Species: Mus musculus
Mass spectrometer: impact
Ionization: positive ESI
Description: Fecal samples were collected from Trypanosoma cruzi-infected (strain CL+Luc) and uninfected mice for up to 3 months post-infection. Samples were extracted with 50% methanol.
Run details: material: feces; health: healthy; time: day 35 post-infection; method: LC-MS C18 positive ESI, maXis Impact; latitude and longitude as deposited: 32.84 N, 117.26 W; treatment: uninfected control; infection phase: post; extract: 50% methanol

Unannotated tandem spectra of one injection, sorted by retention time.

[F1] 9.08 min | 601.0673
# Mass Intensity
1 117.095 11
2 133.092 7
3 175.137 10
4 177.117 6
5 233.179 6
6 313.204 7
7 331.212 8
8 389.252 18
9 447.294 17
10 505.337 12
11 563.379 12
12 598.395 7
13 598.898 6
14 601.065 100

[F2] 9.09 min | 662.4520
# Mass Intensity
1 89.065 30
2 99.085 44
3 115.079 32
4 117.096 92
5 133.091 52
6 157.126 51
7 175.137 41
8 177.115 35
9 389.250 36
10 447.291 41
11 505.330 43
12 659.434 100
13 659.765 76
14 660.098 31

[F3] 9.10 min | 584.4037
# Mass Intensity
1 117.094 28
2 175.140 16
3 299.142 100
4 301.158 94
5 313.201 16
6 331.212 22
7 389.254 45
8 447.295 38
9 461.289 19
10 505.342 28
11 551.335 19
12 581.382 15
13 581.720 18
14 582.374 29

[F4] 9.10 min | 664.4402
# Mass Intensity
1 89.064 6
2 99.085 6
3 117.095 13
4 133.091 9
5 175.137 9
6 177.115 7
7 389.253 11
8 419.262 6
9 447.294 10
10 505.333 8
11 661.416 10
12 661.755 8
13 662.407 8
14 664.439 100

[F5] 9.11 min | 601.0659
# Mass Intensity
1 115.080 7
2 117.095 11
3 175.135 9
4 177.119 7
5 331.213 6
6 363.202 8
7 389.252 14
8 447.292 17
9 454.289 7
10 505.336 14
11 563.374 9
12 595.363 7
13 598.394 8
14 601.066 100

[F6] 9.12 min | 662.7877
# Mass Intensity
1 87.050 49
2 89.065 46
3 99.085 40
4 117.095 100
5 133.091 96
6 157.127 38
7 175.137 83
8 233.180 57
9 389.252 56
10 447.294 79
11 505.331 69
12 621.420 45
13 659.434 65
14 659.769 53

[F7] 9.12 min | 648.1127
# Mass Intensity
1 89.065 42
2 99.085 37
3 115.079 42
4 117.095 100
5 133.089 73
6 157.128 36
7 175.137 64
8 389.249 42
9 447.295 64
10 505.336 65
11 563.373 46
12 644.758 79
13 645.089 97
14 645.417 51

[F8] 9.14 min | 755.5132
# Mass Intensity
1 87.050 28
2 99.085 28
3 115.079 24
4 117.096 100
5 133.091 38
6 157.125 29
7 175.136 67
8 233.178 38
9 389.251 26
10 447.292 26
11 505.335 22
12 563.374 24
13 752.016 53
14 752.521 29

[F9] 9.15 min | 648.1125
# Mass Intensity
1 89.065 50
2 115.080 39
3 117.096 100
4 133.089 40
5 175.137 75
6 233.177 38
7 389.254 50
8 447.294 62
9 505.335 34
10 563.378 48
11 621.417 34
12 644.754 40
13 645.096 31
14 645.429 40

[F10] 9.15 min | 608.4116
# Mass Intensity
1 87.048 46
2 117.097 91
3 157.127 54
4 175.135 58
5 313.202 43
6 333.157 44
7 389.254 100
8 439.263 52
9 447.295 84
10 505.337 71
11 563.376 39
12 605.397 74
13 605.734 52
14 606.397 43

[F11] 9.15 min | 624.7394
# Mass Intensity
1 87.051 7
2 117.096 19
3 157.127 8
4 175.137 13
5 313.203 8
6 331.215 7
7 389.251 12
8 447.291 14
9 505.339 12
10 519.319 6
11 563.382 11
12 621.410 10
13 622.032 11
14 624.739 100

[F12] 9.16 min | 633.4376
# Mass Intensity
1 87.050 44
2 89.065 45
3 115.080 52
4 117.096 100
5 133.089 50
6 157.126 40
7 175.138 78
8 177.117 42
9 389.250 64
10 447.294 51
11 505.337 50
12 630.084 64
13 630.415 55
14 631.907 38

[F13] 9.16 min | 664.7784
# Mass Intensity
1 117.096 18
2 133.090 9
3 175.137 10
4 313.204 11
5 389.252 16
6 437.236 9
7 447.295 22
8 462.280 10
9 491.305 9
10 505.334 20
11 563.380 15
12 611.360 11
13 621.421 12
14 664.775 100

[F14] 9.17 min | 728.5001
# Mass Intensity
1 99.086 4
2 117.096 8
3 133.091 3
4 157.110 3
5 175.138 5
6 186.129 3
7 233.179 3
8 389.252 7
9 447.294 9
10 505.337 8
11 563.379 6
12 621.418 5
13 679.459 4
14 728.500 100

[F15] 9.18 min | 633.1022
# Mass Intensity
1 99.086 42
2 115.080 39
3 117.095 100
4 133.091 41
5 157.127 37
6 175.136 85
7 177.117 61
8 389.253 66
9 447.293 77
10 505.334 68
11 563.378 46
12 621.416 46
13 630.084 60
14 630.412 47

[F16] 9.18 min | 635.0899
# Mass Intensity
1 117.095 10
2 175.138 12
3 349.186 5
4 371.242 5
5 389.248 10
6 447.294 12
7 505.331 9
8 563.376 8
9 621.422 8
10 631.910 6
11 632.163 7
12 632.406 11
13 632.661 6
14 635.088 100

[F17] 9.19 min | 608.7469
# Mass Intensity
1 87.050 14
2 117.095 37
3 157.127 15
4 175.137 27
5 313.203 21
6 333.158 16
7 389.246 23
8 391.200 17
9 447.297 32
10 505.337 25
11 605.402 92
12 605.739 100
13 606.070 40
14 606.406 26

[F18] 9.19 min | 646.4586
# Mass Intensity
1 117.096 52
2 175.137 35
3 233.180 23
4 313.202 25
5 371.244 22
6 389.253 40
7 393.212 29
8 447.295 68
9 505.337 40
10 563.378 34
11 621.421 29
12 644.088 100
13 644.423 98
14 644.754 77

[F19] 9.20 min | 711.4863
# Mass Intensity
1 89.065 34
2 99.085 51
3 115.081 33
4 117.096 100
5 133.091 83
6 157.126 42
7 175.137 68
8 177.116 50
9 233.178 35
10 447.296 28
11 653.424 28
12 708.129 31
13 708.467 54
14 708.800 31

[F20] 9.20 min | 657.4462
# Mass Intensity
1 117.096 100
2 133.091 39
3 175.136 71
4 433.268 36
5 447.292 52
6 505.337 38
7 634.753 54
8 635.089 67
9 635.419 73
10 654.095 45
11 654.424 79
12 654.755 40
13 655.086 41
14 655.419 37

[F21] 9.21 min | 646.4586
# Mass Intensity
1 117.095 22
2 133.091 15
3 175.137 21
4 331.215 13
5 389.253 20
6 447.295 28
7 505.337 19
8 563.374 14
9 621.420 15
10 625.377 14
11 643.419 13
12 644.087 98
13 644.422 100
14 644.753 65

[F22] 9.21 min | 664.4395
# Mass Intensity
1 87.049 15
2 117.096 20
3 133.091 7
4 157.127 9
5 175.138 13
6 233.180 10
7 389.252 16
8 447.290 11
9 505.335 18
10 520.320 7
11 563.379 11
12 621.419 11
13 662.408 10
14 664.441 100

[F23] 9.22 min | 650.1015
# Mass Intensity
1 87.050 9
2 117.096 16
3 175.137 12
4 389.253 18
5 409.272 8
6 411.249 8
7 440.270 8
8 447.294 21
9 505.334 14
10 563.378 13
11 621.415 12
12 625.382 9
13 648.441 15
14 650.100 100

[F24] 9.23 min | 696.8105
# Mass Intensity
1 87.049 38
2 89.065 52
3 99.084 54
4 115.080 52
5 117.095 100
6 133.090 92
7 157.126 36
8 175.138 81
9 233.178 44
10 579.369 34
11 653.413 34
12 693.453 64
13 693.787 64
14 694.123 38

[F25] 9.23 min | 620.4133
# Mass Intensity
1 117.096 8
2 175.137 6
3 233.178 5
4 313.204 6
5 331.210 5
6 363.202 4
7 380.249 5
8 389.253 12
9 425.260 5
10 447.294 12
11 505.335 9
12 563.375 5
13 595.363 6
14 620.414 100

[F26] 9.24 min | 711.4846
# Mass Intensity
1 87.050 32
2 89.065 51
3 99.086 37
4 115.080 42
5 117.096 100
6 133.091 76
7 157.126 46
8 175.136 93
9 177.117 31
10 389.246 37
11 447.291 39
12 505.331 35
13 708.130 60
14 708.465 46

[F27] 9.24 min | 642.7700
# Mass Intensity
1 117.095 55
2 175.138 37
3 233.178 34
4 447.293 55
5 505.335 35
6 620.077 49
7 620.414 38
8 620.750 34
9 621.418 42
10 639.412 51
11 639.749 64
12 640.085 37
13 640.408 100
14 640.912 52

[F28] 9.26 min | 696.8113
# Mass Intensity
1 87.049 32
2 89.065 47
3 99.085 45
4 115.080 33
5 117.096 100
6 133.090 65
7 157.127 38
8 175.136 56
9 177.118 34
10 447.295 31
11 505.332 35
12 693.458 33
13 693.791 58
14 694.130 34

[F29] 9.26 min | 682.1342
# Mass Intensity
1 87.050 40
2 89.066 46
3 99.085 57
4 115.081 43
5 117.096 93
6 133.091 100
7 157.128 78
8 175.136 89
9 177.116 38
10 233.179 46
11 678.781 80
12 679.116 94
13 679.453 100
14 679.689 46

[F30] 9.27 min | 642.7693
# Mass Intensity
1 103.044 40
2 117.096 92
3 175.139 54
4 331.211 28
5 389.252 56
6 447.295 44
7 505.338 56
8 563.376 29
9 620.413 28
10 620.746 41
11 639.410 37
12 639.749 48
13 640.415 100
14 640.911 42

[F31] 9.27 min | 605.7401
# Mass Intensity
1 117.096 10
2 133.091 7
3 175.137 7
4 319.177 6
5 331.211 6
6 377.214 6
7 380.248 4
8 389.252 9
9 447.296 10
10 490.312 5
11 505.338 9
12 563.380 6
13 603.406 5
14 605.737 100

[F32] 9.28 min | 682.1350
# Mass Intensity
1 87.049 42
2 89.065 31
3 99.085 45
4 117.095 100
5 133.091 64
6 157.127 36
7 175.137 61
8 233.181 33
9 389.253 38
10 505.337 40
11 563.380 31
12 678.776 46
13 679.110 55
14 679.454 65

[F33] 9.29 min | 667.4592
# Mass Intensity
1 87.049 58
2 99.086 42
3 115.080 41
4 117.097 65
5 133.091 46
6 175.137 59
7 233.177 42
8 389.253 35
9 447.292 33
10 651.426 34
11 664.108 59
12 664.441 100
13 664.771 43
14 665.109 34

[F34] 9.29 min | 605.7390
# Mass Intensity
1 117.095 11
2 133.090 6
3 175.137 6
4 313.204 5
5 371.242 6
6 389.254 11
7 432.274 6
8 435.259 5
9 447.294 13
10 490.313 5
11 505.339 9
12 563.378 6
13 603.412 7
14 605.737 100

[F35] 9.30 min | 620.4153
# Mass Intensity
1 117.095 13
2 157.109 5
3 157.126 5
4 175.138 10
5 313.202 8
6 331.210 7
7 363.201 6
8 389.251 15
9 425.264 5
10 447.295 12
11 454.286 5
12 505.339 11
13 563.378 11
14 620.414 100

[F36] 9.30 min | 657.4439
# Mass Intensity
1 115.080 7
2 117.096 15
3 133.090 7
4 157.126 7
5 175.136 11
6 389.251 7
7 447.293 9
8 505.331 9
9 563.377 8
10 654.101 75
11 654.435 100
12 654.770 67
13 655.103 34
14 655.437 11

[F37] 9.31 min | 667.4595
# Mass Intensity
1 87.050 38
2 99.086 42
3 117.097 100
4 133.090 62
5 157.126 40
6 175.136 69
7 233.178 46
8 389.252 50
9 447.293 45
10 505.332 42
11 563.371 41
12 664.102 54
13 664.435 82
14 664.772 51

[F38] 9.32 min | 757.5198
# Mass Intensity
1 115.081 4
2 117.095 10
3 157.107 4
4 157.126 4
5 175.137 8
6 186.128 4
7 233.177 5
8 389.253 10
9 447.294 10
10 505.335 9
11 563.380 8
12 621.418 6
13 679.459 7
14 757.521 100

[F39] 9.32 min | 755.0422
# Mass Intensity
1 99.085 42
2 117.095 100
3 157.127 48
4 175.137 88
5 186.129 39
6 233.177 48
7 389.253 70
8 447.295 82
9 505.337 69
10 563.377 64
11 621.419 56
12 679.461 50
13 737.504 32
14 751.819 31

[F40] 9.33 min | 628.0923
# Mass Intensity
1 117.094 96
2 157.123 45
3 175.136 59
4 233.175 38
5 389.252 81
6 391.194 37
7 447.293 100
8 505.332 85
9 563.379 65
10 621.418 54
11 624.747 55
12 625.081 97
13 625.413 55
14 626.422 95

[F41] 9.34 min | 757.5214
# Mass Intensity
1 117.095 9
2 157.127 3
3 175.136 8
4 186.127 5
5 233.177 5
6 331.212 3
7 389.253 9
8 447.293 11
9 505.336 10
10 563.377 6
11 621.417 7
12 679.459 6
13 737.502 5
14 757.521 100

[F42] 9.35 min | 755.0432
# Mass Intensity
1 99.086 39
2 115.080 38
3 117.096 100
4 157.108 38
5 157.127 38
6 175.137 94
7 186.128 45
8 233.178 49
9 389.254 71
10 447.294 85
11 505.336 69
12 563.377 67
13 621.420 66
14 679.461 52

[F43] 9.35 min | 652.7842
# Mass Intensity
1 117.096 100
2 133.090 56
3 157.126 48
4 175.137 85
5 233.177 38
6 389.252 61
7 447.293 94
8 505.329 50
9 563.374 40
10 621.416 34
11 639.385 35
12 649.427 67
13 649.759 66
14 650.094 49

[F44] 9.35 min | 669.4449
# Mass Intensity
1 87.050 7
2 115.080 7
3 117.095 15
4 133.090 9
5 175.137 12
6 313.202 7
7 389.251 14
8 393.212 10
9 411.247 8
10 447.293 20
11 505.335 18
12 563.378 12
13 621.415 10
14 669.444 100

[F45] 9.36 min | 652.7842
# Mass Intensity
1 99.084 39
2 115.080 48
3 117.096 100
4 133.090 53
5 175.137 55
6 313.201 38
7 389.250 72
8 447.291 83
9 505.331 61
10 563.371 49
11 621.422 48
12 649.427 44
13 649.765 49
14 650.096 36

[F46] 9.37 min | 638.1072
# Mass Intensity
1 87.049 39
2 117.095 85
3 133.091 54
4 175.135 59
5 233.177 44
6 389.252 52
7 447.296 51
8 505.336 66
9 634.755 83
10 635.089 89
11 635.413 100
12 635.661 92
13 635.916 89
14 636.168 54

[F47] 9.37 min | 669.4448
# Mass Intensity
1 115.080 7
2 117.095 15
3 175.136 10
4 233.178 7
5 389.250 13
6 393.215 9
7 440.267 8
8 447.293 16
9 498.312 8
10 505.333 13
11 563.377 12
12 621.418 11
13 625.376 6
14 669.444 100

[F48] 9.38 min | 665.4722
# Mass Intensity
1 99.086 11
2 117.096 25
3 133.090 11
4 175.137 17
5 233.179 11
6 389.254 20
7 393.210 12
8 447.293 26
9 505.336 20
10 563.379 16
11 639.759 11
12 662.737 12
13 663.432 99
14 663.768 100

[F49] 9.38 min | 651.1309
# Mass Intensity
1 117.095 51
2 133.091 39
3 175.137 33
4 349.184 30
5 389.255 51
6 447.293 55
7 505.333 61
8 563.377 34
9 621.416 29
10 648.696 32
11 648.757 86
12 648.937 28
13 649.090 100
14 649.428 79

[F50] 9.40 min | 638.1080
# Mass Intensity
1 117.095 100
2 133.091 48
3 175.137 70
4 233.179 44
5 389.250 62
6 421.240 44
7 447.295 96
8 505.336 78
9 563.376 52
10 621.422 60
11 634.755 47
12 635.087 48
13 635.415 70
14 635.658 63

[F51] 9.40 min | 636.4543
# Mass Intensity
1 115.079 38
2 117.095 87
3 133.091 47
4 157.125 34
5 175.137 61
6 389.251 64
7 447.294 90
8 505.337 77
9 563.375 48
10 595.364 37
11 621.414 54
12 634.083 71
13 634.415 100
14 634.749 75

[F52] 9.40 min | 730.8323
# Mass Intensity
1 99.086 47
2 117.096 100
3 133.091 70
4 157.126 46
5 175.136 73
6 177.117 39
7 233.176 35
8 447.292 33
9 505.331 36
10 727.138 41
11 727.473 92
12 727.807 57
13 728.494 66
14 729.001 39

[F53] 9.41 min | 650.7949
# Mass Intensity
1 117.096 26
2 175.137 18
3 313.201 13
4 349.186 13
5 389.250 27
6 447.290 28
7 505.330 26
8 563.378 17
9 621.418 17
10 639.393 13
11 648.429 14
12 648.691 13
13 648.756 90
14 649.090 100

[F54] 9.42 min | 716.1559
# Mass Intensity
1 87.049 45
2 89.066 49
3 99.085 42
4 115.080 53
5 117.095 97
6 133.090 79
7 157.126 56
8 175.137 86
9 177.116 63
10 233.178 39
11 712.461 38
12 712.802 65
13 713.135 100
14 713.468 65

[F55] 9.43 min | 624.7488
# Mass Intensity
1 115.081 4
2 117.096 10
3 133.090 7
4 175.137 8
5 177.116 4
6 377.219 5
7 389.253 10
8 432.271 5
9 447.293 13
10 505.334 7
11 563.376 7
12 609.382 5
13 621.417 5
14 624.749 100

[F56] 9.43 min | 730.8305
# Mass Intensity
1 99.086 24
2 115.080 26
3 117.096 63
4 133.089 40
5 157.126 28
6 175.137 40
7 177.116 24
8 563.370 21
9 679.458 24
10 727.139 95
11 727.475 100
12 727.808 50
13 728.145 24
14 728.488 38

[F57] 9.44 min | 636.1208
# Mass Intensity
1 99.085 15
2 117.096 42
3 133.090 13
4 157.126 16
5 175.137 26
6 331.212 13
7 389.253 29
8 421.243 13
9 447.294 41
10 505.335 26
11 563.380 23
12 621.416 29
13 634.080 81
14 634.416 100

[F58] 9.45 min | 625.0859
# Mass Intensity
1 99.086 5
2 117.096 12
3 175.137 5
4 389.255 10
5 432.273 5
6 435.259 4
7 447.295 12
8 461.291 5
9 505.336 11
10 563.378 9
11 609.383 6
12 621.418 6
13 622.422 5
14 625.084 100

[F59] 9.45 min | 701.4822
# Mass Intensity
1 89.065 15
2 99.086 18
3 115.080 17
4 117.096 41
5 133.091 22
6 157.126 17
7 175.138 27
8 177.118 14
9 233.178 16
10 698.125 22
11 698.457 100
12 698.791 15
13 698.956 51
14 699.462 31

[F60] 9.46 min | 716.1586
# Mass Intensity
1 99.086 34
2 115.081 41
3 117.096 68
4 133.090 47
5 157.126 37
6 175.137 62
7 233.176 38
8 389.252 39
9 447.294 47
10 563.377 38
11 621.416 37
12 712.464 72
13 712.800 100
14 713.134 81
